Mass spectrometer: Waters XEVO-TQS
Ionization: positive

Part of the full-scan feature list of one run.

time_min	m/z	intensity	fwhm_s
9.21	405.805	1.3e8	66
9.21	406.189	1.3e8	70
9.21	405.997	1.2e8	70
9.21	242.207	8.7e7	80
9.21	241.695	6.8e7	83
9.21	360.361	4.2e7	78
9.21	346.088	3.4e7	67
9.21	345.896	3.4e7	67
9.21	331.110	2.2e7	82
9.21	330.727	2.0e7	96
9.21	330.662	2.0e7	84
9.21	243.167	1.9e7	76
9.21	243.359	1.7e7	78
9.21	392.107	1.7e7	52
9.22	405.932	1.2e8	70
9.22	342.823	6.6e7	57
9.22	348.968	4.2e7	64
9.22	348.904	4.0e7	65
9.22	407.341	3.9e7	70
9.22	346.216	3.7e7	56
9.22	346.024	3.7e7	69
9.22	345.960	3.7e7	67
9.22	346.152	3.6e7	59
9.22	346.280	3.5e7	62
9.22	348.648	3.2e7	66
9.22	346.344	3.1e7	64
9.22	345.768	3.0e7	67
9.22	346.408	2.7e7	60
9.22	330.854	2.5e7	78
9.22	348.520	2.4e7	64
9.22	462.577	2.2e7	16
9.22	345.640	2.2e7	72
9.22	344.296	2.0e7	65
9.22	343.848	2.0e7	66
9.22	463.665	1.8e7	12
9.22	243.295	1.7e7	73
9.22	612.029	1.7e7	5
9.22	612.093	1.7e7	5
9.22	463.921	1.6e7	11
9.22	330.534	1.4e7	28
9.22	344.488	1.3e7	8
9.24	463.217	5.1e7	14
9.24	463.281	4.8e7	14
9.24	406.957	4.3e7	67
9.24	349.032	4.0e7	65
9.24	463.409	3.9e7	14
9.24	349.288	3.5e7	66
9.24	463.537	2.5e7	19
9.24	343.591	2.5e7	60
9.24	343.656	2.3e7	48
9.24	243.231	1.9e7	69
9.24	463.793	1.8e7	12
9.24	463.985	1.7e7	15
9.24	463.857	1.6e7	11
9.24	612.157	1.6e7	5
9.24	392.043	1.6e7	46
9.24	392.171	1.6e7	40
9.24	464.241	1.5e7	10
9.24	464.049	1.5e7	11
9.24	464.113	1.4e7	11
9.24	464.369	1.4e7	9
9.24	391.979	1.4e7	56
9.26	386.923	1.3e8	94
9.26	386.987	1.3e8	95
9.26	387.051	1.3e8	98
9.26	387.115	1.3e8	95
9.26	387.243	1.3e8	88
9.26	387.179	1.3e8	94
9.26	242.591	2.9e7	62
9.26	242.975	2.0e7	76
9.26	242.911	1.8e7	85
9.26	285.795	1.5e7	12
9.26	611.837	1.4e7	5
9.27	241.951	9.5e7	78
9.27	241.887	8.7e7	78
9.27	242.143	8.7e7	82
9.27	285.219	5.3e7	72
9.27	284.707	4.3e7	62
9.27	284.643	4.0e7	69
9.27	346.472	2.1e7	77
9.27	228.382	2.0e7	55
9.27	229.086	1.8e7	75
9.27	611.965	1.5e7	7
9.27	612.221	1.4e7	5
9.27	228.510	1.3e7	28
9.27	286.243	1.3e7	13
9.27	314.021	1.3e7	24
9.29	288.035	5.9e7	24
9.29	288.291	5.9e7	23
9.29	287.779	5.0e7	24
9.29	288.547	2.3e7	23
9.29	289.059	1.5e7	12
9.29	391.915	1.3e7	9
9.31	228.830	1.5e7	70
9.31	228.638	1.4e7	22
9.34	405.484	1.3e8	102
9.34	288.099	6.7e7	25
9.34	287.971	6.6e7	23
9.34	288.163	6.3e7	25
9.34	285.155	5.1e7	71
